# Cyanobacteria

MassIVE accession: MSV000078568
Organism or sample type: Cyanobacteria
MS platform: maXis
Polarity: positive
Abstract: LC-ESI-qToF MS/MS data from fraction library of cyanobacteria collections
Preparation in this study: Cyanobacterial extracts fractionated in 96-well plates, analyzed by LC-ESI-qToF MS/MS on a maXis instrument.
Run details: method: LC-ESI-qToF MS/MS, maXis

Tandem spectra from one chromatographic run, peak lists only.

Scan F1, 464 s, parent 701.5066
(161.093 10) (191.107 11) (245.142 12) (281.184 11) (364.929 10) (373.261 12) (380.832 12) (389.327 11) (430.916 15) (431.923 11) (486.943 11) (520.417 14) (535.126 11) (585.804 12) (612.234 11) (622.421 12) (698.415 15) (701.515 100)

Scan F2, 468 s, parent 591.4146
(137.073 49) (169.068 44) (175.105 47) (195.139 45) (215.148 62) (229.214 53) (236.139 55) (288.926 44) (315.169 55) (333.203 60) (393.852 55) (479.423 48) (521.194 48) (528.320 51) (573.401 45) (575.414 57) (589.382 50) (589.413 100)

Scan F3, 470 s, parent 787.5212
(171.114 6) (243.078 6) (243.947 6) (285.239 13) (311.934 6) (314.198 6) (347.219 8) (370.253 6) (439.237 6) (477.293 6) (577.328 6) (609.437 7) (650.208 6) (674.487 6) (731.392 7) (785.378 6) (785.514 9) (787.531 100)

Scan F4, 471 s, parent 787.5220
(145.101 6) (226.952 7) (249.219 5) (275.693 5) (285.241 8) (302.217 5) (302.245 5) (343.138 5) (351.253 5) (387.178 5) (413.028 6) (420.263 5) (509.411 5) (552.817 5) (769.511 5) (778.842 5) (785.506 11) (787.531 100)

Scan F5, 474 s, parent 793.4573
(150.104 7) (223.957 7) (271.086 7) (298.141 7) (301.172 9) (313.279 7) (321.172 8) (345.170 9) (436.139 7) (469.276 11) (564.270 7) (565.254 7) (583.340 7) (729.461 8) (790.562 10) (791.462 42) (791.555 10) (793.466 100)

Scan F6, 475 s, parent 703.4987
(99.044 77) (149.064 70) (158.966 66) (161.134 79) (177.117 76) (226.949 64) (227.143 67) (235.070 67) (259.148 73) (285.225 66) (401.955 64) (416.737 76) (527.356 67) (535.269 64) (553.805 86) (566.893 66) (575.354 66) (701.451 100)

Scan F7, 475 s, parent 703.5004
(158.962 12) (169.113 10) (226.951 7) (227.125 8) (292.236 7) (313.276 7) (315.286 7) (405.126 7) (430.906 9) (431.182 7) (436.672 7) (498.918 9) (518.336 7) (602.434 8) (607.344 7) (632.767 7) (700.446 7) (703.508 100)

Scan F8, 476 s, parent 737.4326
(132.985 9) (145.057 11) (159.076 19) (211.208 9) (221.965 9) (265.959 9) (410.299 16) (459.292 11) (460.799 9) (469.283 12) (470.272 11) (470.310 9) (504.267 10) (509.232 13) (557.424 11) (733.437 11) (733.503 12) (737.443 100)

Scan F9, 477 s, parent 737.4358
(93.068 10) (145.101 9) (219.181 12) (235.082 9) (243.944 14) (244.080 9) (269.231 9) (291.152 15) (315.159 9) (364.238 13) (460.312 10) (469.271 18) (469.414 10) (470.283 10) (471.288 14) (509.234 12) (559.425 10) (737.442 100)

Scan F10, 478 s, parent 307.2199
(125.095 7) (129.988 7) (159.078 8) (187.070 7) (188.803 8) (191.173 7) (192.079 7) (206.968 10) (208.176 8) (247.062 6) (259.239 9) (271.177 6) (288.238 8) (295.156 6) (296.158 13) (305.156 56) (305.267 6) (307.224 100)

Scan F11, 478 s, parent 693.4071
(177.165 49) (216.927 40) (217.053 42) (226.951 44) (227.137 40) (247.134 62) (285.242 72) (434.284 43) (464.141 41) (465.208 100) (469.282 58) (470.277 44) (483.371 50) (492.378 42) (492.683 43) (531.353 49) (532.354 41) (689.895 39)

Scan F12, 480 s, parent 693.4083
(189.134 5) (211.208 4) (219.163 4) (226.954 4) (245.151 4) (285.241 9) (303.073 4) (351.143 4) (384.312 5) (445.924 6) (469.268 9) (470.277 5) (602.874 5) (690.282 4) (690.585 4) (691.425 5) (691.479 8) (693.417 100)

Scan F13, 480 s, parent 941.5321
(135.114 9) (213.775 8) (281.099 8) (378.939 8) (435.101 9) (551.278 9) (631.324 23) (632.320 16) (714.338 11) (780.482 9) (804.817 9) (819.497 9) (869.023 9) (886.501 9) (938.514 9) (938.684 9) (939.548 8) (941.545 100)

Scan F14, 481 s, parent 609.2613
(239.155 4) (285.238 4) (286.246 4) (301.186 4) (475.209 4) (489.227 4) (499.216 4) (503.240 5) (522.252 4) (531.233 6) (549.237 4) (550.250 4) (551.267 5) (559.228 4) (591.253 4) (607.283 4) (607.387 4) (609.269 100)

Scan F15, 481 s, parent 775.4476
(97.067 11) (202.954 9) (235.128 9) (257.191 9) (285.240 11) (286.248 9) (315.109 9) (329.175 9) (460.201 9) (469.274 35) (470.275 8) (547.258 17) (731.920 9) (767.884 8) (771.412 9) (773.499 8) (773.562 28) (775.459 100)

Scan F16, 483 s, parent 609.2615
(421.246 11) (476.214 14) (477.223 10) (478.236 9) (485.222 10) (501.233 10) (504.251 10) (515.245 16) (531.228 10) (541.219 11) (549.259 14) (550.255 26) (551.262 18) (560.226 11) (563.259 16) (577.245 15) (607.461 9) (609.269 100)

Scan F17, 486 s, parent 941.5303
(226.950 10) (265.959 9) (313.987 8) (321.162 7) (387.197 8) (507.361 7) (534.896 7) (578.466 7) (585.231 7) (594.857 8) (606.490 6) (619.450 6) (631.322 8) (723.715 7) (895.496 9) (896.497 13) (939.529 10) (941.543 100)

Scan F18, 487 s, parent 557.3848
(117.095 5) (136.078 5) (147.083 5) (195.145 5) (261.112 5) (261.183 5) (261.218 5) (280.879 5) (282.904 5) (324.197 5) (473.060 5) (495.349 5) (498.012 5) (525.360 18) (526.360 8) (541.430 5) (542.389 5) (557.392 100)

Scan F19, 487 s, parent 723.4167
(153.094 10) (226.966 13) (243.944 9) (247.250 10) (265.962 11) (267.213 10) (272.178 10) (281.116 10) (285.054 9) (344.905 9) (447.291 10) (455.278 9) (467.192 19) (497.302 25) (498.310 12) (659.529 9) (720.420 10) (723.426 100)

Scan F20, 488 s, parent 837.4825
(158.961 50) (226.952 58) (313.269 33) (314.271 36) (467.366 36) (498.331 42) (498.901 44) (566.895 42) (581.237 32) (637.467 58) (639.433 36) (702.865 63) (703.872 31) (771.538 64) (789.527 39) (834.455 41) (834.511 49) (835.479 100)

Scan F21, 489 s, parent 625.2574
(229.143 3) (313.274 5) (373.186 4) (451.209 4) (452.217 3) (465.218 4) (466.236 6) (467.369 3) (493.220 3) (493.261 6) (503.240 5) (521.254 4) (537.245 3) (538.255 9) (539.258 5) (565.242 5) (611.401 4) (625.264 100)

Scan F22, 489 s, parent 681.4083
(145.047 2) (159.116 2) (167.120 2) (207.096 4) (239.240 3) (241.137 3) (243.084 3) (313.274 11) (314.276 3) (406.292 2) (425.176 12) (426.182 3) (427.187 4) (497.307 16) (498.310 9) (499.321 2) (520.359 3) (681.417 100)

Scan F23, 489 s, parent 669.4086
(145.048 3) (175.057 3) (183.068 3) (229.140 3) (313.275 8) (314.277 4) (413.176 6) (414.183 4) (415.184 3) (416.209 2) (497.308 27) (498.310 3) (553.814 3) (627.296 3) (648.884 3) (666.403 4) (667.400 7) (669.416 100)

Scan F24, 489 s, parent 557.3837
(123.117 6) (158.971 10) (175.086 7) (179.120 7) (206.119 7) (359.190 7) (377.074 8) (384.273 8) (424.928 6) (437.316 7) (467.311 6) (485.789 7) (525.367 27) (526.370 10) (548.235 7) (554.336 7) (555.359 9) (557.391 100)

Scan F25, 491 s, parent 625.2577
(313.274 6) (373.187 3) (451.213 5) (465.230 7) (466.230 6) (467.368 3) (492.218 4) (493.252 5) (503.241 4) (521.250 5) (523.229 3) (537.251 3) (538.256 13) (539.258 5) (565.242 5) (566.249 3) (623.257 4) (625.266 100)

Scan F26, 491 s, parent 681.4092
(97.028 3) (101.021 3) (167.115 2) (221.221 3) (230.182 3) (273.134 3) (313.276 4) (314.272 3) (364.184 3) (414.173 3) (425.176 12) (426.180 4) (427.195 3) (497.308 19) (498.311 7) (517.090 3) (520.377 3) (681.417 100)

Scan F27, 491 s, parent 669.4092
(117.059 4) (195.099 4) (196.113 4) (241.064 3) (313.271 4) (314.280 3) (336.857 3) (389.994 3) (403.273 3) (413.179 11) (489.360 4) (497.306 24) (498.315 9) (499.314 3) (507.372 5) (665.070 3) (667.397 5) (669.415 100)

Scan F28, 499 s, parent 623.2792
(226.956 17) (407.284 8) (429.382 8) (449.740 8) (476.213 11) (477.210 8) (487.207 12) (503.243 11) (512.718 10) (515.249 12) (531.248 8) (550.259 16) (551.266 14) (559.225 11) (587.814 8) (620.902 11) (621.473 8) (623.286 100)

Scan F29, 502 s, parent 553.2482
(99.046 4) (105.069 5) (111.084 4) (144.957 4) (223.135 4) (227.803 5) (297.165 10) (299.090 4) (313.270 5) (372.227 4) (419.182 6) (421.184 5) (527.991 6) (535.406 5) (550.334 6) (550.369 5) (551.352 26) (553.256 100)

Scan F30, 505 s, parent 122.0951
(87.021 4) (103.957 4) (106.064 12) (107.055 4) (107.073 16) (107.095 4) (108.074 8) (120.073 4) (122.097 100)
